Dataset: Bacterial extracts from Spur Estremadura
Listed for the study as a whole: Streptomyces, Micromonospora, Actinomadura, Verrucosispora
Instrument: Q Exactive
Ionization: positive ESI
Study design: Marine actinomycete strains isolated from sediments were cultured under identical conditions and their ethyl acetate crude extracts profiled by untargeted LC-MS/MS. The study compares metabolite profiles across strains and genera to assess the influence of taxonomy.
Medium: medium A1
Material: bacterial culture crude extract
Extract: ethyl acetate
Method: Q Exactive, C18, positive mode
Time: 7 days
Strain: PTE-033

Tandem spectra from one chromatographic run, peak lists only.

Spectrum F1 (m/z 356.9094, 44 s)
288.922 (426), 287.887 (38), 220.934 (810), 152.959 (47), 106.951 (50), 90.977 (999)

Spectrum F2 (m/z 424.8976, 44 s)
288.921 (514), 220.933 (729), 170.068 (20), 169.113 (20), 152.959 (55), 106.951 (73), 90.977 (999)

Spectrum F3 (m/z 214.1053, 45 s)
214.105 (999), 155.093 (416), 146.961 (32), 132.102 (619), 128.951 (64), 114.092 (19), 112.087 (135)

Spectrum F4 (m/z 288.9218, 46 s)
237.909 (76), 220.934 (366), 172.119 (271), 152.958 (20), 118.087 (36), 112.087 (89), 90.977 (999)

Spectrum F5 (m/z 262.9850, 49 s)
262.985 (682), 258.006 (32), 253.001 (61), 249.045 (75), 239.899 (38), 234.990 (999), 232.077 (67), 231.034 (167), 218.995 (77), 216.979 (176), 199.098 (23), 198.969 (45), 196.953 (64), 186.969 (83), 158.974 (158), 158.098 (93), 149.082 (25), 132.958 (56), 122.071 (23), 115.021 (36), 97.029 (30), 90.977 (72), 87.045 (25), 85.029 (28), 82.995 (21), 80.948 (149)

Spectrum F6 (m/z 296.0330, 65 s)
273.017 (890), 272.835 (26), 259.258 (28), 255.006 (480), 245.022 (219), 229.160 (27), 229.027 (999), 227.011 (345), 224.997 (27), 211.016 (556), 208.884 (49), 197.001 (57), 141.994 (28), 125.071 (90), 97.076 (39), 90.977 (86)

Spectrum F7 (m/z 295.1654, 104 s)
295.165 (999), 271.846 (13), 253.880 (21), 226.951 (18), 225.915 (29), 161.107 (246), 158.964 (77), 120.081 (32), 90.977 (281), 80.948 (22), 75.027 (6), 75.022 (7)

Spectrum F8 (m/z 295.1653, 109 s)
295.165 (999), 271.847 (26), 255.721 (8), 253.910 (15), 253.881 (19), 248.879 (9), 243.925 (10), 226.951 (30), 225.914 (25), 208.884 (9), 161.107 (258), 158.964 (112), 90.977 (374), 80.949 (40)

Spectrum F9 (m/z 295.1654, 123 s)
295.165 (999), 271.847 (20), 266.786 (8), 253.881 (28), 243.925 (10), 226.951 (30), 225.915 (24), 215.901 (9), 202.847 (7), 183.055 (8), 161.107 (241), 158.964 (100), 90.977 (307), 80.948 (22)

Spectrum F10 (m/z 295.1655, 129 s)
295.165 (999), 271.847 (14), 253.880 (9), 226.951 (11), 225.915 (12), 161.107 (231), 158.964 (52), 90.977 (177), 80.948 (13)

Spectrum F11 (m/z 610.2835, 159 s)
610.282 (999), 590.901 (45), 403.229 (117), 370.450 (47), 368.167 (46), 367.161 (53), 336.118 (79), 305.155 (119), 305.119 (219), 305.061 (64), 300.209 (51), 275.170 (120), 264.097 (41), 257.161 (89), 244.128 (55), 242.151 (72), 240.135 (68), 208.060 (173), 190.050 (63), 182.147 (41), 180.066 (129), 160.108 (183), 147.077 (124), 145.097 (604), 131.081 (65), 129.066 (425), 121.077 (68), 121.029 (192), 114.056 (76), 99.092 (102), 90.977 (45), 86.061 (429), 84.081 (135), 82.066 (96)

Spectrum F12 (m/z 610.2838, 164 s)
610.283 (999), 490.262 (47), 452.214 (42), 434.204 (41), 403.228 (128), 346.209 (38), 336.118 (41), 305.113 (76), 305.066 (32), 275.171 (136), 257.161 (82), 247.072 (31), 245.161 (35), 244.129 (41), 242.150 (57), 240.135 (76), 226.119 (31), 208.061 (141), 190.050 (87), 180.065 (133), 160.108 (138), 157.061 (31), 147.076 (135), 145.097 (574), 131.082 (54), 129.066 (294), 127.087 (38), 121.076 (75), 121.029 (163), 117.103 (33), 114.055 (35), 103.087 (51), 99.092 (160), 86.061 (387), 84.081 (158), 82.066 (82)

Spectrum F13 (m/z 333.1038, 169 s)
305.155 (30), 305.125 (82), 305.083 (38), 287.098 (846), 269.086 (73), 268.869 (35), 265.116 (190), 253.879 (26), 243.109 (24), 104.009 (25), 98.984 (90), 90.977 (999)

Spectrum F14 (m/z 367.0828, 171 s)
367.082 (46), 344.066 (999), 343.880 (28), 326.056 (609), 324.037 (26), 312.040 (148), 303.063 (176), 300.040 (69), 298.060 (75), 297.053 (48), 286.025 (72), 285.053 (50), 285.018 (26), 283.001 (143), 282.029 (332), 280.987 (39), 280.053 (28), 268.052 (53), 267.979 (28), 267.006 (83), 259.074 (50), 257.058 (31), 256.048 (48), 255.044 (32), 255.005 (27), 254.034 (40), 241.998 (51), 241.063 (49), 239.984 (45), 227.983 (106), 226.974 (22), 225.967 (27), 214.003 (42), 211.988 (70), 186.018 (23), 90.977 (67)

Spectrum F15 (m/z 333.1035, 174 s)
305.071 (25), 305.038 (28), 287.098 (870), 269.087 (57), 265.115 (156), 264.874 (24), 98.985 (69), 90.977 (999)

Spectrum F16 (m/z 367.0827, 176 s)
367.085 (29), 344.066 (999), 343.881 (39), 326.055 (661), 312.040 (190), 303.063 (85), 300.040 (73), 298.062 (87), 297.052 (55), 286.024 (91), 283.032 (26), 283.001 (141), 282.029 (380), 269.994 (27), 268.051 (65), 268.018 (22), 267.005 (76), 259.076 (21), 257.992 (29), 256.051 (34), 255.043 (30), 255.006 (71), 254.035 (29), 243.978 (25), 241.998 (50), 239.982 (35), 227.982 (128), 226.974 (24), 225.968 (26), 223.988 (21), 211.987 (82), 90.977 (48)

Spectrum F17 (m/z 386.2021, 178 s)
317.042 (40), 305.147 (94), 305.111 (83), 287.111 (66), 261.126 (26), 255.904 (41), 177.076 (352), 161.081 (611), 159.065 (248), 145.050 (66), 143.070 (99), 141.055 (29), 129.055 (152), 127.039 (184), 117.055 (31), 113.060 (66), 111.044 (379), 101.060 (94), 99.045 (311), 97.029 (65), 90.977 (168), 87.045 (163), 85.065 (116), 85.029 (999), 83.050 (259), 77.060 (26)

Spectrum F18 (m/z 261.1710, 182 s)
261.171 (633), 237.908 (44), 233.129 (35), 217.956 (45), 215.118 (104), 212.951 (67), 194.940 (125), 187.123 (56), 166.945 (45), 130.065 (59), 120.081 (376), 114.055 (21), 112.087 (999), 86.061 (153)

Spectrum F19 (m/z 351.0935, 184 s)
314.963 (25), 305.087 (428), 283.105 (999), 214.031 (33), 90.977 (624)

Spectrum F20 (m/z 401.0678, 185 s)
401.065 (70), 379.211 (32), 378.051 (882), 360.041 (761), 355.798 (32), 336.040 (33), 332.046 (307), 327.064 (29), 320.044 (62), 318.028 (284), 316.014 (343), 314.071 (61), 314.035 (999), 305.122 (143), 305.082 (52), 304.051 (108), 304.014 (83), 303.043 (44), 300.020 (40), 290.033 (44), 289.027 (97), 288.019 (99), 286.040 (275), 285.034 (46), 276.017 (33), 274.041 (38), 268.986 (43), 265.110 (29), 258.043 (35), 240.990 (102), 239.983 (48), 231.034 (33), 179.988 (50), 165.971 (56), 145.073 (27), 90.977 (40)

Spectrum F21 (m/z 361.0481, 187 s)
361.047 (259), 333.053 (876), 317.058 (129), 315.041 (160), 305.170 (82), 305.139 (153), 305.108 (53), 282.115 (56), 124.087 (999), 123.079 (350), 110.072 (635), 90.977 (43)

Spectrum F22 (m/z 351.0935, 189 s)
306.049 (22), 305.087 (403), 283.105 (999), 214.032 (45), 90.977 (538)

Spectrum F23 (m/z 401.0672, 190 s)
401.069 (69), 386.120 (63), 378.051 (999), 360.040 (761), 332.047 (300), 319.039 (122), 318.028 (252), 317.022 (75), 316.015 (275), 314.034 (889), 304.050 (163), 304.016 (57), 300.020 (83), 291.043 (255), 289.029 (113), 288.019 (84), 286.039 (275), 285.033 (67), 250.964 (70), 240.991 (87), 239.983 (93), 179.986 (80), 148.975 (61), 119.962 (57), 102.008 (57), 94.073 (53), 91.055 (91)

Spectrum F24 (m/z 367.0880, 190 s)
343.882 (41), 321.082 (999), 305.151 (45), 305.117 (67), 305.077 (41), 303.071 (117), 299.131 (30), 299.100 (402), 285.876 (21), 281.091 (23), 277.093 (52), 230.028 (73), 224.997 (20), 212.018 (30), 168.999 (23), 90.977 (717)

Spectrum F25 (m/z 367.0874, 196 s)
343.880 (42), 321.082 (999), 305.143 (49), 305.109 (72), 305.067 (27), 303.072 (134), 299.100 (373), 282.999 (21), 281.089 (55), 277.093 (44), 269.995 (32), 268.985 (41), 252.989 (26), 230.027 (73), 213.967 (21), 212.017 (30), 90.977 (724)

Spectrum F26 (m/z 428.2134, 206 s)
329.122 (82), 305.141 (32), 305.113 (101), 305.073 (50), 297.098 (51), 276.171 (41), 269.102 (223), 237.075 (40), 219.086 (351), 219.066 (29), 201.075 (46), 195.064 (29), 187.060 (80), 169.050 (105), 165.055 (21), 161.081 (49), 159.065 (740), 143.118 (76), 141.055 (116), 129.055 (44), 127.039 (340), 123.044 (25), 113.060 (85), 111.044 (243), 109.029 (999), 103.039 (51), 101.060 (22), 99.044 (127), 97.029 (128), 91.054 (25), 90.977 (52), 87.044 (30), 85.029 (140), 83.050 (255), 83.014 (24), 81.034 (141)

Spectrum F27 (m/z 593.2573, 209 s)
575.245 (105), 539.222 (57), 368.192 (274), 336.118 (223), 311.170 (91), 305.130 (149), 305.092 (135), 305.042 (49), 300.097 (40), 265.081 (38), 240.134 (999), 208.060 (291), 207.113 (430), 205.099 (44), 190.049 (174), 180.065 (221), 147.076 (308), 142.878 (43), 129.066 (554), 127.087 (194), 121.029 (200), 112.039 (41), 102.132 (40), 100.040 (66), 86.061 (38), 84.045 (43), 83.044 (39), 83.038 (34)

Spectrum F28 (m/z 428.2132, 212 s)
329.123 (93), 297.097 (52), 287.112 (36), 276.171 (29), 269.102 (227), 237.075 (55), 219.086 (399), 219.065 (50), 201.076 (59), 195.065 (28), 193.049 (25), 187.060 (85), 169.050 (99), 161.081 (28), 159.065 (790), 151.039 (41), 143.118 (49), 141.055 (112), 139.039 (24), 129.055 (37), 127.039 (319), 113.060 (75), 111.044 (262), 109.029 (999), 103.040 (35), 101.060 (34), 99.044 (127), 97.029 (130), 90.977 (35), 87.045 (48), 85.029 (140), 83.050 (255), 81.034 (137)

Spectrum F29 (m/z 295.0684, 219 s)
295.069 (119), 277.058 (569), 271.846 (37), 267.073 (37), 260.032 (132), 253.909 (54), 253.880 (42), 250.046 (53), 235.036 (720), 226.952 (40), 225.915 (104), 208.025 (46), 202.056 (183), 201.047 (32), 174.037 (25), 167.994 (58), 160.054 (153), 158.964 (249), 136.022 (31), 128.082 (104), 110.071 (24), 100.022 (21), 90.977 (999), 80.948 (70)

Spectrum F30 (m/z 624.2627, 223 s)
588.239 (42), 468.263 (34), 417.210 (184), 360.186 (111), 352.659 (30), 336.120 (226), 318.109 (88), 305.149 (43), 305.121 (112), 305.081 (109), 305.030 (30), 289.151 (999), 265.081 (52), 256.129 (236), 228.134 (48), 216.097 (47), 208.060 (329), 198.087 (34), 190.050 (202), 180.065 (237), 171.076 (57), 147.076 (402), 145.097 (137), 129.066 (860), 121.028 (313), 112.039 (73), 100.040 (103), 93.873 (33), 87.056 (71)

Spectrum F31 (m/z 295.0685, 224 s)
295.068 (185), 277.057 (910), 267.073 (44), 260.031 (213), 250.046 (71), 235.036 (999), 233.020 (25), 208.025 (56), 202.056 (253), 201.048 (56), 175.045 (22), 174.037 (29), 167.993 (85), 160.054 (213), 158.964 (20), 136.021 (44), 128.082 (132), 100.022 (30), 99.056 (21), 90.977 (87)

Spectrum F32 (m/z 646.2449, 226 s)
646.244 (999), 526.224 (609), 496.213 (95), 451.190 (112), 403.953 (42), 305.113 (144), 305.075 (103), 256.090 (110), 226.079 (65), 187.970 (33)

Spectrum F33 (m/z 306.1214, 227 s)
306.121 (999), 282.878 (92), 277.893 (484), 264.874 (51), 259.910 (65), 259.884 (65), 254.883 (152), 253.881 (133), 241.900 (50), 226.894 (51), 208.884 (53), 197.891 (67), 90.977 (106), 84.960 (40)

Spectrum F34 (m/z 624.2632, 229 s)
504.242 (51), 417.208 (248), 360.188 (130), 359.409 (28), 336.119 (282), 318.108 (74), 305.150 (33), 305.121 (95), 305.084 (63), 300.097 (57), 289.150 (999), 271.140 (28), 265.082 (56), 256.129 (267), 247.072 (40), 228.135 (34), 217.061 (30), 216.099 (30), 208.060 (416), 190.050 (237), 180.065 (193), 171.076 (31), 170.810 (24), 162.055 (34), 147.076 (434), 145.097 (120), 129.066 (948), 127.087 (46), 121.029 (318), 112.040 (56), 101.072 (33), 100.040 (110), 100.029 (22), 90.056 (34), 87.056 (46), 84.045 (50)

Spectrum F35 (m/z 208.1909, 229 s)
162.007 (34), 143.997 (348), 125.986 (229), 121.065 (74), 120.981 (28), 102.971 (135), 84.960 (999)

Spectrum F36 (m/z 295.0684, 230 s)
295.068 (183), 277.057 (904), 267.073 (34), 260.031 (224), 253.907 (22), 253.880 (35), 250.047 (79), 235.036 (999), 233.019 (21), 226.952 (35), 225.914 (37), 217.067 (22), 208.025 (50), 202.056 (253), 201.048 (65), 175.045 (27), 174.037 (33), 167.994 (103), 160.054 (200), 158.964 (166), 136.021 (32), 128.082 (146), 100.022 (34), 90.977 (665), 80.948 (45)

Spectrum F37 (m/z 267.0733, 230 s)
267.073 (314), 250.046 (54), 225.914 (23), 208.025 (199), 132.059 (48), 100.087 (999), 90.977 (22)

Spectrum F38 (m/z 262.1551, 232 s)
220.935 (35), 217.097 (524), 199.087 (51), 175.087 (398), 171.091 (21), 158.060 (97), 157.076 (121), 130.065 (59), 118.065 (174), 100.040 (999), 90.977 (437)

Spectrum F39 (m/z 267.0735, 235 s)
267.073 (340), 250.047 (83), 225.915 (36), 208.025 (234), 132.059 (55), 100.087 (999), 90.977 (44)

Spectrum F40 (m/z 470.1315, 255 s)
470.130 (244), 359.051 (74), 342.026 (337), 305.162 (62), 305.131 (50), 112.087 (999), 93.116 (22), 90.977 (26)
